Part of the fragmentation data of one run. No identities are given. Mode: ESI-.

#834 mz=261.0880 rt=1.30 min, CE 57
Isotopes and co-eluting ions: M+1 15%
Dominant: 70.0289,146.0605,217.0988,261.0890 | Intermediate: 90.8707,98.0236,122.8395,128.1317

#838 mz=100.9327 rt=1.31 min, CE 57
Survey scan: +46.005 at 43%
Dominant: 99.9249 | Intermediate: 100.9330

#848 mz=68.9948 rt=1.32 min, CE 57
Dominant: 68.9948 | Intermediate: 62.9734 | Minor: 54.8752,64.6774

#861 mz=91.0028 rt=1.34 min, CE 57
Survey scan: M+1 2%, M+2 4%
Dominant: 50.0876,50.3175,53.3137,55.3834,76.6982

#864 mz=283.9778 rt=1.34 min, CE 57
Dominant: 78.9179 | Intermediate: 53.9904,80.9157,204.7910

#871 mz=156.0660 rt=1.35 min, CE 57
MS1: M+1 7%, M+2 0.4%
Dominant: 156.0659 | Minor: 84.0444

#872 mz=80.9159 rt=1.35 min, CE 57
Dominant: 80.9159

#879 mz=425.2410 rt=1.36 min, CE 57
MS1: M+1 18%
Dominant: 56.7067,116.6835,213.1257,425.2385 | Intermediate: 82.7874,94.6475,116.6933

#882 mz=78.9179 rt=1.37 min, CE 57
Dominant: 78.9180

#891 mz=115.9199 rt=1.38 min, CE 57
Dominant: 99.9249,115.9197 | Intermediate: 97.2474,106.2753

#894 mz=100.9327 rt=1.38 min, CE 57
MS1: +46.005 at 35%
Dominant: 69.5546,100.9327 | Intermediate: 53.8166,89.3514

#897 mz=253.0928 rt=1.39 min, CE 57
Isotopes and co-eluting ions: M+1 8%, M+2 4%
Dominant: 80.9156,88.0391,151.1265,154.9798,172.9903

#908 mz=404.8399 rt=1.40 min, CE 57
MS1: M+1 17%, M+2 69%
Dominant: 73.2019,107.6505,145.3074,170.0885,196.9138

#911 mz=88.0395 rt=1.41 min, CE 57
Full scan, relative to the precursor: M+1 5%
Dominant: 88.0396

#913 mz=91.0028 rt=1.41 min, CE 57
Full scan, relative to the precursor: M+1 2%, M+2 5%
Dominant: 51.9420,56.3541

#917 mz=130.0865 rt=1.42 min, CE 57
Dominant: 88.0395 | Intermediate: 130.0867

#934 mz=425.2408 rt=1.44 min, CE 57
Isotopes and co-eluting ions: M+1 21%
Dominant: 52.0009,213.1240,344.8690,425.2406

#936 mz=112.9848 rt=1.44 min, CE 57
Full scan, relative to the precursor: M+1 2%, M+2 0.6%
Dominant: 68.9948 | Minor: 112.9848

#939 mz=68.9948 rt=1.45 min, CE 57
Dominant: 68.9948 | Intermediate: 60.1665 | Minor: 61.0963,65.9366

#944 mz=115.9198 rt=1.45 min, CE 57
Dominant: 99.9249,115.9199 | Intermediate: 63.9125,93.0917

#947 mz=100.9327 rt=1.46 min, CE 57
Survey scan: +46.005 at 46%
Dominant: 61.1792,100.9327 | Intermediate: 54.7271

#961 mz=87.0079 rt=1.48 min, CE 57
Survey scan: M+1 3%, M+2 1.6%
Dominant: 87.0077 | Intermediate: 51.3573,58.4962,60.5941,84.1140

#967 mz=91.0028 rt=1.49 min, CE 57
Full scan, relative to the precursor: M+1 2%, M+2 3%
Dominant: 50.0024,53.9829,75.7216,88.7370

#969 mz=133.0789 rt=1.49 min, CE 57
Dominant: 71.0129,87.0079 | Intermediate: 87.0441,89.0235

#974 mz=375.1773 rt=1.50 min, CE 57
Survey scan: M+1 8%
Dominant: 133.0506,178.7802,199.2301,328.8126

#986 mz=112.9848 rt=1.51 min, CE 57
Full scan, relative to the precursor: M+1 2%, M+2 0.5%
Dominant: 68.9948 | Minor: 112.9849

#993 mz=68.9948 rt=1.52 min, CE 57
Dominant: 68.9948 | Minor: 58.1649

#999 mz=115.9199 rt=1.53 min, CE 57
Dominant: 99.9251,115.9199 | Intermediate: 91.9119

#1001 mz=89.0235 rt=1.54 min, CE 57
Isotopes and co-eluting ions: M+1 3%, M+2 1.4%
Dominant: 89.0235 | Intermediate: 64.8022 | Minor: 53.6630,68.7707

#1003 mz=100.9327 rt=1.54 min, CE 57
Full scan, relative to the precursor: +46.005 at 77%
Dominant: 50.9292,65.0993,65.2851,82.7502,100.9324

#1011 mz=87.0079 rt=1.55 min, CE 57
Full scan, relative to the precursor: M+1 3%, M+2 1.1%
Dominant: 87.0079 | Intermediate: 52.6256

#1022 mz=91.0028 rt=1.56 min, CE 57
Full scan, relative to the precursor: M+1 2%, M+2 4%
Dominant: 53.1389,60.2102,80.0036

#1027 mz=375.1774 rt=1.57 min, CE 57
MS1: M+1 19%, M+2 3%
Dominant: 133.0504,235.1787,241.1190,310.7771

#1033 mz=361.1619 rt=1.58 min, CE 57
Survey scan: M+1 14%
Dominant: 144.9198,182.8049,210.1333,241.1202

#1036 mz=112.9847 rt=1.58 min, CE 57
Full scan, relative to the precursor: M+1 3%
Dominant: 68.9948 | Minor: 112.9847

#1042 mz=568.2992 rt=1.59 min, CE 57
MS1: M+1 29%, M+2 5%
Dominant: 134.9704,275.0892,326.1728,334.8612

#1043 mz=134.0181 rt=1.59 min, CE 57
Dominant: 92.0246,107.0355 | Intermediate: 65.0136 | Minor: 68.0243

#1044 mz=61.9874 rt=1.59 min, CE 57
Dominant: 61.9874

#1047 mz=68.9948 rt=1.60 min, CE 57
Dominant: 68.9948 | Minor: 67.1199

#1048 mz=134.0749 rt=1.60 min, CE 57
Dominant: 92.0245,107.0355 | Intermediate: 65.0136,134.0757 | Minor: 68.0242,107.0565

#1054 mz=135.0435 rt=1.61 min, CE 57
Dominant: 93.0277,107.0355,108.0388 | Intermediate: 65.0135,66.0168,92.0244,93.0218,108.0320 | Minor: 94.9854

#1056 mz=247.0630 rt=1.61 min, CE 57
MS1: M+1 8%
Dominant: 83.0130,247.0630 | Intermediate: 129.8352,145.0310

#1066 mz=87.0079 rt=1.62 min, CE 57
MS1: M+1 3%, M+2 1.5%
Dominant: 87.0079

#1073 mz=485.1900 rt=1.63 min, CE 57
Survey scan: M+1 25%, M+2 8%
Dominant: 197.1286,241.1192 | Intermediate: 61.8315,89.4561,91.1853,158.7856,179.4422,302.5530

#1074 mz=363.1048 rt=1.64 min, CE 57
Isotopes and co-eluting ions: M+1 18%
Dominant: 119.0341 | Intermediate: 59.0129 | Minor: 56.8588

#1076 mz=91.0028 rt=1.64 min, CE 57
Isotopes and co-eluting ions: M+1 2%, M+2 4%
Dominant: 67.4050,70.6496,73.7133

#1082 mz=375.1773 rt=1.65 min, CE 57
Dominant: 133.0501,160.9251,241.1181,270.3023

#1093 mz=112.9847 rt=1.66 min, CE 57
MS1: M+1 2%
Dominant: 68.9948 | Minor: 112.9847

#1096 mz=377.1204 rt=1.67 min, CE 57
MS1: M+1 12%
Dominant: 133.0500 | Intermediate: 71.0126 | Minor: 87.0076,166.9038

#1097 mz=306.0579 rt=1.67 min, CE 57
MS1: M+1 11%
Dominant: 61.9874 | Minor: 55.5405,79.3258,85.8452,86.6435,92.7483,134.7866,272.9975

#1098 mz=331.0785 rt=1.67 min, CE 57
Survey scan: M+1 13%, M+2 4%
Dominant: 87.0079 | Minor: 50.6328,116.2924,151.0753,243.0633

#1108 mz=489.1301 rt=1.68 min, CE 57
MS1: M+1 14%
Dominant: 91.9803,245.0605,445.6690 | Intermediate: 59.0632,206.1069,449.4156

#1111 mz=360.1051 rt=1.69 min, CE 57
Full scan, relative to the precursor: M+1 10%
Dominant: 116.0345 | Intermediate: 68.2544,80.5650,170.6331,232.6473,293.6455 | Minor: 117.4497

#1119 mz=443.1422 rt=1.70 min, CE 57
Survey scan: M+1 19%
Dominant: 199.0720 | Intermediate: 116.8585,155.0819,428.7823

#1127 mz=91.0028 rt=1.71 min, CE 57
Dominant: 59.2483,64.5475,66.2494,79.6362

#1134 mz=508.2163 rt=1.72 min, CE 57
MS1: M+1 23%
Dominant: 54.5458,76.7502,88.7579,106.0403,175.4548,197.2411,241.1181

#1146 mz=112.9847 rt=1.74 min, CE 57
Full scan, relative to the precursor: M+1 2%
Dominant: 68.9948 | Minor: 112.9846

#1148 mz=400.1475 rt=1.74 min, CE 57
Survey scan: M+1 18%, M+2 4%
Dominant: 133.0499 | Intermediate: 88.9183,124.9398,335.8316,379.3334

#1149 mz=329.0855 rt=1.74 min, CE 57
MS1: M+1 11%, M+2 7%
Dominant: 61.9874 | Intermediate: 75.8789,84.9504,104.9416,178.0000,285.1472

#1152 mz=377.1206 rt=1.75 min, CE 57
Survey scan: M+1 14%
Dominant: 133.0499 | Intermediate: 52.1752,62.6600,82.5470,95.4694,101.1838,131.5486,162.4308,177.2636,303.2866

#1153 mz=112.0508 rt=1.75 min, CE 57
Dominant: 112.0509 | Minor: 52.4070,74.5130

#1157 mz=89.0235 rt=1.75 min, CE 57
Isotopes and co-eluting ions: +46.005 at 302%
Dominant: 89.0235 | Intermediate: 89.4933

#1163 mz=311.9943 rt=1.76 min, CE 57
Dominant: 134.0464 | Intermediate: 103.0176,107.0354,127.9431,142.8621

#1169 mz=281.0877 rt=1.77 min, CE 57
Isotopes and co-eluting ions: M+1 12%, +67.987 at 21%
Dominant: 73.2210,74.4096,83.7325,179.4602,211.2299,235.0830

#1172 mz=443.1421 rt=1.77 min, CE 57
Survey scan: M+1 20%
Dominant: 75.1105,78.9512,199.0711,237.2440,296.0802

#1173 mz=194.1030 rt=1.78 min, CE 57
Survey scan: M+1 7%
Dominant: 56.0725,82.0059,99.3905,109.4908,117.7985

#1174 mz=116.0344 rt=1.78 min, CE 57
Dominant: 99.9253,116.0346

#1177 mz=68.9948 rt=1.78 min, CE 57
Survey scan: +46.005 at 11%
Dominant: 68.9948 | Intermediate: 62.7368

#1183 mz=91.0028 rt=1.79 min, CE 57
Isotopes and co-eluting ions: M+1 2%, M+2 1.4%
Dominant: 75.8222

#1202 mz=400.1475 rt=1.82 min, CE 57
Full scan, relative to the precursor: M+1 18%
Dominant: 131.3142,133.0496,144.3094,154.7260 | Intermediate: 75.4725,140.1332,182.3842,248.6540

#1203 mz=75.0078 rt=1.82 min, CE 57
Dominant: 75.0079 | Intermediate: 72.9920 | Minor: 53.8102,54.6253,66.6559

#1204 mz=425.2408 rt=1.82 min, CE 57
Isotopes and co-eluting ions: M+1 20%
Dominant: 425.2396 | Intermediate: 86.9388,107.9599,135.8989,213.1231

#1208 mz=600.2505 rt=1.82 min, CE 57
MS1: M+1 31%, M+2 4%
Dominant: 50.4838,60.6834,70.6564,80.1858,88.8745,91.3818,217.1197,384.5116,600.2482 | Intermediate: 61.5036

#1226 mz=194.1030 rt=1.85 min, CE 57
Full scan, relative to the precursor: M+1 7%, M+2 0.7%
Dominant: 80.9071,80.9541,112.9394,135.0065,161.8763,178.9680

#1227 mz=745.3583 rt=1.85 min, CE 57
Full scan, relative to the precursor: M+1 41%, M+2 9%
Dominant: 54.0531,82.0434,583.4101,603.0894,745.3513

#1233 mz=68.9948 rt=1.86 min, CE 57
Dominant: 68.9949 | Minor: 55.9474

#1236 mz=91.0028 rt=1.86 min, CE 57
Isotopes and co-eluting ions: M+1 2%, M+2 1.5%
Dominant: 53.5605,55.3200,72.6478,84.7463,84.7898

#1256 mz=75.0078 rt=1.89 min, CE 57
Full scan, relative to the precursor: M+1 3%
Dominant: 75.0078 | Intermediate: 72.9921 | Minor: 54.5394

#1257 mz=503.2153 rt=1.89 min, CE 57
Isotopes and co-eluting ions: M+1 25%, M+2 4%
Dominant: 127.0506,227.1032,275.1042 | Intermediate: 191.9375,283.1138,445.1205

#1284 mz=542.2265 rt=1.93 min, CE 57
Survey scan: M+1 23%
Dominant: 51.9303,87.1224,135.0122,227.1033,314.1144,415.9023

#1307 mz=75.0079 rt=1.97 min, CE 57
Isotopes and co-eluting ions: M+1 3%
Dominant: 75.0079 | Minor: 51.3592,54.9136,63.8841,72.4637,72.9922

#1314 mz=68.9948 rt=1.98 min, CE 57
Dominant: 68.9948 | Intermediate: 59.1975,60.3859,63.5542

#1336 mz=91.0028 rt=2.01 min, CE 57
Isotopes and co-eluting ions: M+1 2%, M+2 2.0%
Dominant: 52.6117

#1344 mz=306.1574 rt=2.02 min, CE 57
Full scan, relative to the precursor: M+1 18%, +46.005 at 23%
Dominant: 112.0509,306.1574 | Intermediate: 61.9873,67.0291 | Minor: 108.8998

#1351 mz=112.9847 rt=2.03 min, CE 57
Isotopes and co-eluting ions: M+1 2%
Dominant: 68.9948 | Intermediate: 112.9847

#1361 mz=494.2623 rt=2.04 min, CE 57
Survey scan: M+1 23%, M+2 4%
Dominant: 78.0055,90.0595,194.9556,223.0816,241.9917,473.8926,494.2618

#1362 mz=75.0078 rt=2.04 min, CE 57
Dominant: 75.0078 | Intermediate: 53.4123,72.9921 | Minor: 53.7823

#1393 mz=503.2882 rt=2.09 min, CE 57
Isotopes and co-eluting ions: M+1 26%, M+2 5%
Dominant: 503.2871 | Intermediate: 84.0036,127.8503,144.1818

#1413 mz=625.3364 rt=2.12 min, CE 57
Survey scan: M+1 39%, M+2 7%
Dominant: 242.5368,302.5541,625.3346 | Intermediate: 93.3942,138.7227,276.1801

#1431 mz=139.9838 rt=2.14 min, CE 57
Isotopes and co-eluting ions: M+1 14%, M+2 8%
Dominant: 95.9336,139.9839 | Intermediate: 76.0219,118.4564

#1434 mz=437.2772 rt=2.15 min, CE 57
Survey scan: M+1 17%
Dominant: 83.6264,437.2759 | Intermediate: 58.2232,58.4811,127.3570,134.7801,434.7958

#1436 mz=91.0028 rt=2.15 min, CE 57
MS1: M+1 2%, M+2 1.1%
Dominant: 52.8655

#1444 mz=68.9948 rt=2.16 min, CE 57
Dominant: 68.9949 | Intermediate: 62.5661 | Minor: 52.4792

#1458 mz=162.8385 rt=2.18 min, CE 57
Dominant: 162.8385 | Minor: 162.8011,162.8630,162.8709,162.8841

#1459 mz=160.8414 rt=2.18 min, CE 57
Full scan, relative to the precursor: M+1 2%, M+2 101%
Dominant: 160.8415 | Minor: 160.8092,160.8829

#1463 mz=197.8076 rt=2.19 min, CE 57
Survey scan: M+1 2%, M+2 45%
Dominant: 160.8416,162.8385,197.8076

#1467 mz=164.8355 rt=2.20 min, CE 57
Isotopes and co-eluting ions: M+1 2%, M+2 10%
Dominant: 164.8357 | Minor: 164.8024,164.8098,164.8732

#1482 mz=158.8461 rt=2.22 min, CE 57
Dominant: 158.8462 | Minor: 102.8874,108.1228

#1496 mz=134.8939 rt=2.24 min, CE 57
Dominant: 134.8939 | Intermediate: 99.9249 | Minor: 78.0049,89.9643

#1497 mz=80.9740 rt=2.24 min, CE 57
Dominant: 63.5417,70.3782

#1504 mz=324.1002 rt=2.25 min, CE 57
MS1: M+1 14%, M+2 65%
Dominant: 54.9325,84.0089,111.0147,142.5252,168.5299,216.7224,243.3698

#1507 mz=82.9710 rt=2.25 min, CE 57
Dominant: 57.7517

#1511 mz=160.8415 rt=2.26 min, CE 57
Dominant: 160.8415 | Minor: 50.0123

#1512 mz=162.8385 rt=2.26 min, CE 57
Dominant: 162.8386 | Minor: 162.7951,162.8733

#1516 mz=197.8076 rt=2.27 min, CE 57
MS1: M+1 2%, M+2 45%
Dominant: 160.8415,162.8385,197.8076 | Minor: 162.8055

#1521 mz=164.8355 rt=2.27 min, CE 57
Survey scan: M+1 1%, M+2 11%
Dominant: 164.8356 | Intermediate: 148.0481 | Minor: 79.9162

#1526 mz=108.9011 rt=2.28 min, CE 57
Dominant: 62.9321,73.9928,108.9006

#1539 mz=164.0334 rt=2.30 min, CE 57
Dominant: 72.0082,147.0445 | Minor: 91.0545

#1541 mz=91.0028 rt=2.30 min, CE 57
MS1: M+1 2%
Dominant: 62.4972,83.9390

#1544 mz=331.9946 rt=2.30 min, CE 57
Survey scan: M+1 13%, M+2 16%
Dominant: 147.0444,164.0715 | Intermediate: 75.9755,131.8797

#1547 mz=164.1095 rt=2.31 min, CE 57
Dominant: 72.0082,147.0444 | Minor: 91.0545,147.0132

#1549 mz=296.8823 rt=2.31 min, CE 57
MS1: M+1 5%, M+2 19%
Dominant: 128.9588 | Minor: 50.3087,70.7800,107.4629,134.7862,253.8541

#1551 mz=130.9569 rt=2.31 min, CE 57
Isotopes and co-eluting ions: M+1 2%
Dominant: 54.5684,118.4647

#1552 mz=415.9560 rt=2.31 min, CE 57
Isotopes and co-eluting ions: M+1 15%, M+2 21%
Dominant: 57.4356,76.6442,81.7633,117.9398,118.8828,162.5951,164.0707,186.2536

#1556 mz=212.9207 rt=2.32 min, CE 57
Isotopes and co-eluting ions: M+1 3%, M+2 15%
Dominant: 128.9589 | Intermediate: 63.8351,67.2307,104.3249,131.4689,152.0304,175.3456

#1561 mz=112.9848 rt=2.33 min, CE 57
Dominant: 68.9949 | Intermediate: 112.9847 | Minor: 73.1818,73.7992,78.8980

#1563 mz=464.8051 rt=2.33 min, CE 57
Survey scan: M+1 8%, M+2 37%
Dominant: 52.4707,61.3133,71.0390,128.9590,129.5875,144.4649,225.0171

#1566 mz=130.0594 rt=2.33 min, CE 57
Dominant: 53.9824,67.0443,77.0969

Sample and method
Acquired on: Thermo Q Exactive HF hybrid Orbitrap
Preparation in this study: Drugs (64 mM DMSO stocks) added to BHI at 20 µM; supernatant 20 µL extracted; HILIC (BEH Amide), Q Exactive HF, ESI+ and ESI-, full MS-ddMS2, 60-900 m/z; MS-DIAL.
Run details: dose: 20 µM; medium: Brain Heart Infusion; run type: medium control; material: bacterial growth medium; chromatography: HILIC; ACQUITY UPLC BEH Amide (150 x 2.1mm,1.7um)
Project: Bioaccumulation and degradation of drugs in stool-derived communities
